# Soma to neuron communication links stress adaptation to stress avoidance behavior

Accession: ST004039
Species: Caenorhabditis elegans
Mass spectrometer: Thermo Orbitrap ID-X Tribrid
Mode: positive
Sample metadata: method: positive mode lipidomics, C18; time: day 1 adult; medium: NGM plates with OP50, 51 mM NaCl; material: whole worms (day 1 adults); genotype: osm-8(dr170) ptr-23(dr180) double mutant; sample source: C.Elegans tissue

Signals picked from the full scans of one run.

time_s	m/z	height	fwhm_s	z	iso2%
541	350.2172	3.2e5	26	-	-
541	448.2903	2.9e5	26	1	-
541	348.2379	2.2e5	30	-	-
541	388.2692	2.0e5	29	-	-
541	721.5850	1.5e5	8	-	-
541	386.2536	1.5e5	32	-	-
541	372.2380	1.4e5	21	-	-
541	304.2116	1.4e5	56	-	-
542	827.5546	3.0e5	9	-	-
542	413.2660	2.4e5	26	1	-
542	446.2746	1.9e5	30	-	-
542	378.2484	1.7e5	24	-	-
542	450.3059	1.4e5	26	-	-
544	352.2328	2.0e5	24	-	-
544	406.2797	1.4e5	30	-	-
544	923.6589	1.4e5	15	1	-
545	662.4753	7.6e5	8	1	-
545	856.5848	2.7e5	12	1	-
545	768.5993	1.7e5	11	-	-
547	790.5351	1.5e6	11	1	-
547	826.6067	7.9e5	12	1	18
548	750.5065	8.0e5	11	1	-
548	346.2223	4.4e5	27	-	-
548	704.5821	1.9e5	8	-	-
548	460.2903	1.6e5	29	-	-
548	768.5163	1.5e5	8	-	-
550	700.4909	9.0e5	12	1	10
550	740.5207	4.5e5	14	1	-
550	756.5984	2.3e5	8	1	-
550	1486.0842	2.1e5	9	1	35
550	756.5171	1.9e5	8	1	-
551	723.5879	9.9e5	8	1	-
551	814.6063	9.4e5	9	1	17
551	776.5912	2.4e5	11	1	-
551	1474.0843	2.1e5	8	1	-
553	464.2851	2.4e5	27	-	-
553	478.3009	1.8e5	27	-	-
553	852.6225	1.6e5	17	1	-
553	586.5403	1.4e5	6	-	-
554	712.4909	7.9e5	9	1	12
554	885.5477	4.8e5	8	1	-
554	907.5304	2.6e5	11	1	-
554	816.5509	2.5e5	17	-	-
554	625.5187	2.3e5	9	1	-
554	930.6062	2.2e5	8	1	-
554	719.5687	1.7e5	8	-	-
556	754.5384	2.8e5	18	-	-
559	738.5066	1.0e6	9	1	-
559	752.5178	4.4e5	12	1	-
559	716.5226	1.5e5	12	1	-
561	854.5663	1.1e6	9	1	-
561	890.6376	7.5e5	9	1	19
561	441.4664	6.0e5	9	1	17
561	405.4452	3.1e5	8	1	-
561	1274.0025	3.0e5	9	1	32
561	788.5906	2.9e5	9	1	-
561	588.5560	2.5e5	8	1	-
561	571.5293	2.4e5	8	1	-
562	826.6065	8.7e5	9	1	-
562	554.4412	7.4e5	9	1	-
562	1498.0845	3.3e5	8	1	-
562	768.5960	2.3e5	6	-	-
564	790.5350	1.3e6	11	1	-
564	407.4245	7.3e5	6	1	-
564	838.6059	6.9e5	9	1	14
564	764.5222	5.5e5	9	1	-
564	442.4615	3.9e5	6	1	-
564	780.5153	2.3e5	6	-	-
564	612.4830	2.3e5	8	-	-
564	652.4932	2.2e5	12	1	-
565	802.5355	1.2e6	9	1	-
565	798.5535	1.8e5	8	-	-
567	780.5058	2.8e5	8	-	-
567	1202.3352	2.0e5	5	-	-
568	726.5058	3.9e5	9	-	-
568	1208.3377	1.5e5	17	-	-
570	806.5048	5.8e5	14	1	-
570	806.6453	3.5e5	11	1	-
570	893.6729	3.2e5	14	1	-
570	907.6876	2.6e5	12	1	-
570	923.6834	1.7e5	17	1	-
571	818.0606	5.6e5	9	1	-
571	1220.3404	3.8e5	9	2	-
571	427.4143	2.3e5	6	-	-
573	807.6108	5.9e5	9	-	-
573	829.0530	2.1e5	11	-	-
573	805.9522	1.7e5	6	-	-
574	688.4907	9.9e5	9	1	6
574	1494.0545	1.9e5	9	1	79
576	806.6083	6.5e5	6	-	-
576	650.4757	3.8e5	8	1	-
576	844.5249	2.6e5	17	-	-
576	1208.8415	1.8e5	11	-	-
576	422.7615	1.5e5	12	-	-
577	512.4670	2.1e5	9	-	-
577	806.0602	1.6e5	5	-	-
577	1196.8415	1.6e5	5	-	-
579	703.5746	1.6e6	9	1	10
579	841.6253	6.7e5	17	1	-
580	782.5083	2.0e5	12	1	-
582	1488.1000	1.3e6	6	1	39
582	570.5470	5.9e5	8	1	-
582	742.5601	4.9e5	8	1	-
582	1486.1067	2.9e5	8	1	-
582	1450.0848	2.0e5	6	1	-
582	758.5808	1.7e5	8	-	-
582	764.5421	1.7e5	9	-	-
582	728.5197	1.5e5	11	1	-
583	852.6217	1.1e6	9	1	15
583	802.6062	8.7e5	11	1	16
583	368.3885	4.7e5	8	1	-
583	787.6185	1.7e5	8	-	-
586	840.6218	1.1e6	20	-	-
586	1462.0845	1.7e5	8	1	-
586	832.5234	1.4e5	15	1	-
588	754.5380	4.7e5	9	1	-
588	629.4564	3.9e5	8	1	-
588	782.5311	2.8e5	17	1	-
588	878.6019	1.4e5	6	1	-
589	714.5067	8.2e5	9	1	-
589	740.5203	4.7e5	9	1	-
589	776.5909	2.9e5	8	1	-
591	676.4909	7.1e5	9	1	-
593	890.6376	1.1e6	14	1	21
594	814.5355	2.6e5	9	1	-
594	553.8948	2.3e5	9	2	-
594	850.6069	2.1e5	9	1	-
594	374.2536	1.9e5	26	-	-
594	1106.7825	1.6e5	9	1	-
594	446.2747	1.6e5	29	-	-
596	698.4988	6.3e5	9	1	-
596	726.5300	6.2e5	8	1	-
596	404.2641	3.3e5	26	1	-
596	739.5263	3.2e5	6	-	-
596	334.2223	2.6e5	27	-	-
596	434.2746	1.9e5	33	-	-
597	364.2329	3.6e5	20	-	-
597	448.2904	3.0e5	21	1	-
597	392.2642	2.0e5	21	-	-
597	388.2693	2.0e5	26	1	-
597	348.2379	2.0e5	27	-	-
597	742.5381	1.9e5	11	1	-
597	432.2953	1.8e5	24	1	-
597	290.1961	1.7e5	35	-	-
597	378.2485	1.4e5	24	-	-
597	406.2797	1.4e5	27	-	-
599	436.3419	4.6e5	24	1	-
599	688.4908	4.2e5	9	-	-
599	790.5377	3.5e5	8	1	-
599	413.2660	2.1e5	21	1	-
599	464.2851	1.7e5	30	-	-
599	352.2329	1.6e5	23	-	-
599	318.2274	1.4e5	29	-	-
600	726.5066	1.3e6	12	1	11
600	778.5359	3.5e5	15	1	-
600	350.2172	3.1e5	30	-	-
600	640.5876	1.4e5	11	-	-
602	703.5746	7.3e5	9	1	-
603	802.6062	1.3e6	11	1	14
603	1482.0532	9.0e5	8	1	44
603	767.5368	8.2e5	14	-	-
603	760.4878	3.5e5	9	1	-
603	814.6072	2.5e5	11	1	-
605	1488.0997	1.5e6	8	1	44
605	841.5694	4.9e5	9	1	20
605	1476.0058	3.7e5	8	1	45
605	744.5976	2.6e5	9	-	-
606	782.5309	2.7e5	11	1	-
606	782.5080	1.7e5	11	-	-
608	730.5377	4.5e5	11	1	-
609	427.2511	5.1e5	11	1	10
609	604.3696	4.7e5	11	1	-
609	786.5034	4.2e5	11	1	12
609	587.3434	2.7e5	11	1	-
609	783.5244	1.9e5	11	-	-
611	735.6007	5.1e5	9	1	9
614	881.6735	1.7e5	11	1	-
617	794.5304	2.7e5	14	1	-
617	880.5901	1.6e5	14	1	-
618	792.5512	1.0e6	12	1	-
618	740.5224	1.0e6	18	-	-
618	828.6219	6.6e5	12	1	19
618	734.5599	3.7e5	9	-	-
618	770.6155	1.7e5	9	-	-
620	752.5221	9.3e5	11	1	-
621	664.4912	6.0e5	9	1	-
621	714.5065	4.7e5	11	1	18
623	1006.7661	1.8e5	11	1	-
623	503.8868	1.5e5	11	2	-
624	733.5852	6.2e5	9	1	-
624	726.5069	3.6e5	9	1	-
624	819.5740	2.7e5	9	2	-
624	895.6895	2.6e5	11	1	-
624	846.5396	2.1e5	12	1	-
624	831.0680	1.4e5	9	-	-
624	912.5690	1.4e5	9	1	-
626	741.5258	4.6e5	18	1	-
626	808.5339	4.3e5	20	1	-
626	808.6483	2.3e5	8	1	-
626	808.6626	1.7e5	9	1	-
626	1223.8670	1.6e5	6	-	-
626	924.2689	1.4e5	8	-	-
626	925.6993	1.4e5	21	1	-
626	925.2707	1.4e5	8	1	-
628	706.5380	9.8e5	9	1	11
628	851.6343	4.3e5	9	1	-
628	808.6239	4.1e5	12	1	-
629	746.6508	2.4e5	8	1	-
629	730.5376	2.4e5	9	1	-
629	1485.0720	2.0e5	8	1	25
629	790.5732	1.4e5	8	-	-
629	779.5547	1.3e5	8	-	-
631	768.5541	4.1e5	9	1	-
631	1446.0528	1.9e5	8	1	36
631	810.5264	1.5e5	14	1	-
632	791.6096	3.1e5	18	1	-
632	805.5724	2.3e5	9	-	-
634	790.5377	6.7e5	9	1	-
634	755.5390	5.1e5	17	-	-
634	830.6278	3.4e5	14	-	-
634	762.5531	1.5e5	9	2	-
634	732.5889	1.4e5	14	-	-
635	1464.1002	5.2e5	11	1	40
635	857.6748	2.5e5	11	1	-
635	782.0600	2.4e5	11	-	-
635	853.6239	1.7e5	15	-	-
637	770.6061	8.4e5	11	-	-
637	770.5085	2.7e5	12	-	-
637	871.6890	1.8e5	11	1	-
638	1470.1924	4.1e5	9	1	32
638	904.5897	2.0e5	9	1	-
638	1476.2864	1.8e5	6	1	-
638	770.4956	1.4e5	9	-	-
640	737.6404	1.2e6	9	-	-
640	760.6281	9.1e5	9	1	11
640	790.6065	6.7e5	18	-	-
640	852.6213	4.0e5	12	-	-
641	1484.0692	2.8e5	9	1	42
643	464.2852	2.1e5	21	-	-
643	348.2380	1.6e5	24	-	-
643	736.4883	1.4e5	8	-	-
644	739.5976	3.9e5	9	1	-
644	756.5548	3.6e5	11	-	-
644	390.2486	3.4e5	23	1	-
644	404.2641	3.1e5	26	-	-
644	350.2172	2.8e5	23	-	-
644	448.2904	2.4e5	21	1	-
644	408.2590	2.2e5	21	-	-
644	344.2066	2.1e5	23	-	-
644	392.2643	1.9e5	23	-	-
644	352.2329	1.7e5	18	-	-
644	434.2747	1.7e5	21	-	-
644	378.2485	1.4e5	26	-	-
646	1472.0694	2.4e5	9	1	59
646	437.3454	1.4e5	21	-	-
647	1490.1154	4.0e5	8	1	40
647	1498.0841	3.0e5	8	1	-
647	762.5043	1.9e5	8	1	-
647	1460.0695	1.4e5	6	1	-
649	816.6222	1.5e6	11	1	17
650	856.5819	6.5e5	11	1	20
650	1492.0378	1.8e5	9	1	63
652	892.6532	7.0e5	11	1	16
653	774.5039	6.2e5	9	1	-
653	792.5913	4.2e5	9	1	19
653	818.5668	3.0e5	14	-	-
653	854.6374	2.9e5	11	1	-
655	840.6222	3.4e5	8	1	-
655	413.2660	2.2e5	21	1	-
655	494.2958	1.5e5	11	-	-
656	728.5224	7.5e5	11	1	12
656	804.5515	3.9e5	8	1	-
656	1006.7662	3.0e5	6	1	-
656	438.2696	1.4e5	21	-	-
658	654.5092	8.3e5	9	1	10
658	751.6192	5.3e5	8	1	-
658	808.6345	3.4e5	9	1	-
658	644.4924	2.2e5	9	1	-
658	846.5395	1.8e5	11	-	-
658	808.5208	1.4e5	14	-	-
659	631.4963	4.2e5	8	1	-
659	673.5425	3.8e5	8	1	-
659	820.0767	1.4e5	18	-	-
659	687.5589	1.4e5	8	-	-
661	756.5536	7.2e5	11	1	-
661	1235.3639	1.6e5	8	2	-
662	820.5330	6.5e5	12	1	14
662	820.6496	4.1e5	9	-	-
662	825.5744	3.3e5	12	2	-
662	820.5043	2.3e5	8	-	-
662	921.7032	1.7e5	9	1	-
664	832.0762	3.7e5	9	1	-
664	907.6891	2.7e5	12	1	-
664	858.5377	2.2e5	12	1	-
665	718.5373	2.9e5	17	1	-
665	820.6645	2.2e5	6	-	-
665	1241.3634	2.1e5	8	2	-
665	937.6977	1.5e5	9	1	-
667	536.1652	8.0e5	9	1	29
669	616.4932	1.7e5	8	-	-
670	664.4912	4.3e5	9	1	-
672	436.3420	4.2e5	11	-	-
672	796.6232	2.5e5	6	-	-
672	793.5715	2.4e5	11	-	-
672	413.2660	1.8e5	9	-	-
673	854.6374	1.6e6	9	1	17
673	816.6220	7.9e5	11	1	14
673	744.5536	2.5e5	12	1	-
675	780.5509	1.3e6	11	1	-
675	748.5277	3.6e5	9	1	-
675	796.5454	2.2e5	9	1	-
675	742.5359	1.9e5	11	-	-
676	717.5903	1.5e6	9	1	9
676	1486.0835	2.9e5	11	1	42
676	819.5877	2.1e5	8	-	-
676	758.5234	1.8e5	8	-	-
678	774.5029	1.7e5	9	-	-
678	1442.0205	1.4e5	8	1	41
679	778.5378	6.8e5	17	1	-
679	784.6225	4.4e5	15	-	-
679	784.5228	2.9e5	14	-	-
679	1498.0831	1.7e5	8	1	-
681	1474.0836	9.1e5	12	1	40
681	785.6258	4.0e5	9	-	-
681	871.6891	2.1e5	15	1	-
681	885.7054	1.9e5	11	1	-
681	901.6993	1.4e5	14	-	-
682	784.5474	1.2e6	11	1	-
682	784.6455	4.2e5	12	-	-
682	746.6136	2.6e5	6	-	-
682	1187.3649	2.0e5	8	2	-
682	822.5402	1.8e5	12	1	-
682	1436.0694	1.7e5	11	1	54
684	768.5511	1.2e6	12	1	-
684	1492.1310	6.6e5	9	1	50
684	795.5740	4.1e5	14	2	-
684	1168.8581	2.0e5	8	-	-
684	776.5697	2.0e5	6	2	-
684	888.5684	1.6e5	14	1	-
685	804.6220	7.0e5	14	1	10
685	680.5242	6.4e5	17	1	16
687	794.5693	4.9e5	8	-	-
690	1448.0681	1.9e5	8	1	-
693	758.6141	7.1e5	9	1	-
693	758.6049	4.0e5	12	1	-
693	792.5523	1.9e5	12	1	-
693	758.5100	1.4e5	11	1	-
694	1486.0843	5.1e5	9	1	57
694	759.5267	3.8e5	9	-	-
694	770.0607	3.4e5	9	-	-
694	845.6736	2.8e5	11	1	-
694	1148.3410	1.6e5	6	2	-
694	875.6842	1.4e5	9	1	-
696	796.5267	1.8e5	11	1	-
696	781.0519	1.7e5	9	-	-
696	859.6902	1.5e5	12	1	-
696	862.5552	1.5e5	11	1	-
697	1498.0837	3.1e5	8	1	-
697	778.5730	1.4e5	11	-	-
700	751.6191	5.2e5	8	1	-
700	448.2904	2.7e5	21	-	-
700	408.2591	2.3e5	12	-	-
700	392.2642	1.9e5	24	-	-
700	464.2852	1.9e5	14	-	-
700	388.2693	1.8e5	27	-	-
700	750.5431	1.4e5	8	-	-
702	436.3420	5.4e5	14	1	-
702	720.5539	5.0e5	9	1	-
702	406.2434	3.7e5	15	-	-
702	744.5541	3.7e5	9	1	-
702	364.2329	3.4e5	14	-	-
702	390.2485	3.0e5	23	1	-
702	306.1910	2.6e5	12	-	-
702	628.5508	2.3e5	8	1	-
702	413.2660	2.3e5	12	1	-
702	782.5701	2.1e5	9	-	-
702	352.2329	1.9e5	12	-	-
702	788.5196	1.8e5	8	-	-
702	434.2747	1.6e5	24	-	-
702	374.2536	1.6e5	29	-	-
703	818.5664	1.4e6	9	1	-
703	433.4766	1.0e6	8	1	-
703	854.6375	9.7e5	9	1	12
703	616.5874	9.0e5	8	1	-
703	599.5608	7.5e5	8	1	-
703	644.6188	4.9e5	6	1	-
703	621.5427	2.8e5	6	-	-
703	796.5358	1.8e5	8	-	-
703	604.4934	1.7e5	8	-	-
703	796.5458	1.5e5	8	-	-
705	547.3991	4.5e5	6	1	-
705	671.5933	4.5e5	6	1	-
705	856.5820	2.2e5	9	1	-
705	1409.1169	2.2e5	8	-	-
705	892.6531	1.9e5	9	1	-
705	451.4872	1.8e5	9	1	-
707	770.5690	1.0e6	11	1	-
707	635.5218	6.3e5	9	1	-
707	700.6449	3.9e5	9	1	-
707	1388.1275	3.4e5	8	1	47
